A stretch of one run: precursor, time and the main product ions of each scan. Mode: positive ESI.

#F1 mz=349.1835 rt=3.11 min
peaks <- data.frame(mzs = c(199.1331, 200.1336, 288.2194, 303.1759, 349.1829),
  intensities = c(20, 4, 4, 5, 100))

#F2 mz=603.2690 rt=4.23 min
peaks <- data.frame(mzs = c(209.0482, 227.0577, 228.0604, 245.0698, 246.0741, 263.0794, 264.0860, 415.1642, 416.1669, 417.1643, 433.1756),
  intensities = c(5, 39, 6, 66, 4, 42, 5, 100, 38, 9, 6))

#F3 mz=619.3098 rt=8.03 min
peaks <- data.frame(mzs = c(133.0872, 499.3573, 500.3643, 539.3587, 619.3107),
  intensities = c(3, 7, 2, 2, 100))

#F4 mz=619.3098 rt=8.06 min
peaks <- data.frame(mzs = c(177.1104, 499.3582, 619.3096),
  intensities = c(2, 6, 100))

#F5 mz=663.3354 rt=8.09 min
peaks <- data.frame(mzs = c(543.3887, 661.3758, 663.3359),
  intensities = c(8, 3, 100))

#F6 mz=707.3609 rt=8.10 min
peaks <- data.frame(mzs = c(587.4102, 607.4314, 707.3604),
  intensities = c(5, 5, 100))

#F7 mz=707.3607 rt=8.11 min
peaks <- data.frame(mzs = c(587.4163, 606.4421, 607.4324, 707.3611),
  intensities = c(4, 5, 5, 100))

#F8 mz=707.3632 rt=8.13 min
peaks <- data.frame(mzs = c(587.4113, 605.4156, 606.4264, 607.4351, 707.3608),
  intensities = c(10, 4, 4, 3, 100))

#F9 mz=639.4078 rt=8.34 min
peaks <- data.frame(mzs = c(553.3065, 639.4075),
  intensities = c(4, 100))

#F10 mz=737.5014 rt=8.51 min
peaks <- data.frame(mzs = c(737.5016),
  intensities = c(100))

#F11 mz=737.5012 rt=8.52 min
peaks <- data.frame(mzs = c(737.5007),
  intensities = c(100))

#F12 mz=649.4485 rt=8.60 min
peaks <- data.frame(mzs = c(649.4489),
  intensities = c(100))

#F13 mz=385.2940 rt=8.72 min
peaks <- data.frame(mzs = c(297.2792, 298.2814, 299.2855, 385.2937),
  intensities = c(14, 3, 1, 100))

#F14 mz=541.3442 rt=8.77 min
peaks <- data.frame(mzs = c(123.1160, 133.0871, 166.0907, 177.1096, 215.1263, 283.2625, 284.2648, 333.1927, 340.3195, 541.3434),
  intensities = c(4, 4, 7, 8, 11, 11, 6, 4, 10, 100))

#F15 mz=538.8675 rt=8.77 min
peaks <- data.frame(mzs = c(133.0847, 144.0764, 166.0900, 177.1115, 215.1273, 283.2641, 287.1492, 289.1580, 333.1847, 340.3223, 525.2786),
  intensities = c(38, 37, 28, 48, 76, 100, 28, 45, 62, 60, 30))

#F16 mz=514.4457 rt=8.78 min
peaks <- data.frame(mzs = c(133.0832, 144.0746, 166.0899, 187.1329, 188.0992, 188.1368, 221.1358, 283.2620, 284.2669, 285.2713, 333.1840, 377.2069, 427.2053, 514.4431),
  intensities = c(9, 10, 5, 98, 5, 13, 7, 100, 24, 6, 10, 10, 9, 38))

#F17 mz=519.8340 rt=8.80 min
peaks <- data.frame(mzs = c(133.0853, 144.0763, 162.9879, 177.1132, 305.1604, 333.1888, 359.2071, 378.2191, 517.3702, 519.8333),
  intensities = c(24, 19, 12, 15, 12, 16, 18, 11, 29, 100))

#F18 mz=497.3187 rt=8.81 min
peaks <- data.frame(mzs = c(133.0860, 144.0744, 177.1125, 283.2651, 289.1612, 333.1881, 371.2455, 377.1986, 497.3188),
  intensities = c(9, 7, 6, 4, 3, 5, 3, 4, 100))

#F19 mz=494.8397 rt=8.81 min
peaks <- data.frame(mzs = c(133.0857, 144.0758, 177.1114, 289.1567, 333.1889, 427.2122),
  intensities = c(79, 37, 100, 24, 19, 21))

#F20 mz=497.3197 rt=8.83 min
peaks <- data.frame(mzs = c(144.0754, 177.1147, 333.1891, 427.2017, 497.3185),
  intensities = c(8, 6, 6, 8, 100))

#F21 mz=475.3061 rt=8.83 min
peaks <- data.frame(mzs = c(133.0856, 144.0785, 177.1158, 311.2949, 333.1872, 377.2157, 472.2902, 473.3455, 475.3077),
  intensities = c(10, 7, 5, 6, 6, 4, 7, 14, 100))

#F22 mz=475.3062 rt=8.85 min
peaks <- data.frame(mzs = c(133.0871, 177.1098, 311.2920, 437.2338, 472.2900, 473.2967, 473.3502, 475.3030),
  intensities = c(7, 8, 6, 6, 6, 6, 12, 100))

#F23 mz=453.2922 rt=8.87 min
peaks <- data.frame(mzs = c(133.0850, 177.1099, 333.1894, 437.2307, 453.2910),
  intensities = c(12, 6, 8, 9, 100))

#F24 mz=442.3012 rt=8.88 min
peaks <- data.frame(mzs = c(309.2812, 323.2989, 377.2030),
  intensities = c(100, 59, 60))

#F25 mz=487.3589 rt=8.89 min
peaks <- data.frame(mzs = c(311.2851, 487.3614),
  intensities = c(4, 100))

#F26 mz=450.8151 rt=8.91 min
peaks <- data.frame(mzs = c(369.2968, 370.3008, 371.3025),
  intensities = c(100, 18, 5))

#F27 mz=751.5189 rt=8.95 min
peaks <- data.frame(mzs = c(751.5191),
  intensities = c(100))

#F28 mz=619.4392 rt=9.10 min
peaks <- data.frame(mzs = c(133.0872, 619.4379),
  intensities = c(2, 100))

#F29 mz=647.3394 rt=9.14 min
peaks <- data.frame(mzs = c(527.3920, 528.3926, 647.3406),
  intensities = c(8, 4, 100))

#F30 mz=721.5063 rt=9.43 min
peaks <- data.frame(mzs = c(721.5079),
  intensities = c(100))

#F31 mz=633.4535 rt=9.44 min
peaks <- data.frame(mzs = c(633.4556),
  intensities = c(100))

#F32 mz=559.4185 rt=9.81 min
peaks <- data.frame(mzs = c(283.2572, 559.4177),
  intensities = c(4, 100))

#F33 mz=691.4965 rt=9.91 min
peaks <- data.frame(mzs = c(691.4953),
  intensities = c(100))

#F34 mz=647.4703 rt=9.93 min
peaks <- data.frame(mzs = c(645.3931, 647.4714),
  intensities = c(5, 100))

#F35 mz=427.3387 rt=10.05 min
peaks <- data.frame(mzs = c(339.3237, 427.3398),
  intensities = c(16, 100))

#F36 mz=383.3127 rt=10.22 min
peaks <- data.frame(mzs = c(214.2499, 383.3125),
  intensities = c(8, 100))

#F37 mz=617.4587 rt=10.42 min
peaks <- data.frame(mzs = c(617.4578),
  intensities = c(100))

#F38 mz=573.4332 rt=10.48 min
peaks <- data.frame(mzs = c(573.4334),
  intensities = c(100))

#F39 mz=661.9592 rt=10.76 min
peaks <- data.frame(mzs = c(102.0696, 133.0856, 144.0766, 166.0872, 177.1117, 188.1040, 221.1410, 333.1885, 377.2104),
  intensities = c(46, 91, 85, 81, 100, 89, 48, 47, 50))

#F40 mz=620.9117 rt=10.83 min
peaks <- data.frame(mzs = c(133.0862, 177.1124, 569.3104, 620.9133),
  intensities = c(8, 5, 6, 100))

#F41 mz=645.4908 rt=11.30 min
peaks <- data.frame(mzs = c(643.4783, 645.4916),
  intensities = c(3, 100))

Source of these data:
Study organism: Homo sapiens
Instrument: maXis
Preparation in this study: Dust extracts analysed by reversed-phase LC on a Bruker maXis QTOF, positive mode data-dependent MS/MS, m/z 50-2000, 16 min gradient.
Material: child mattress dust
Health: no asthma
Data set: Mattress Dust
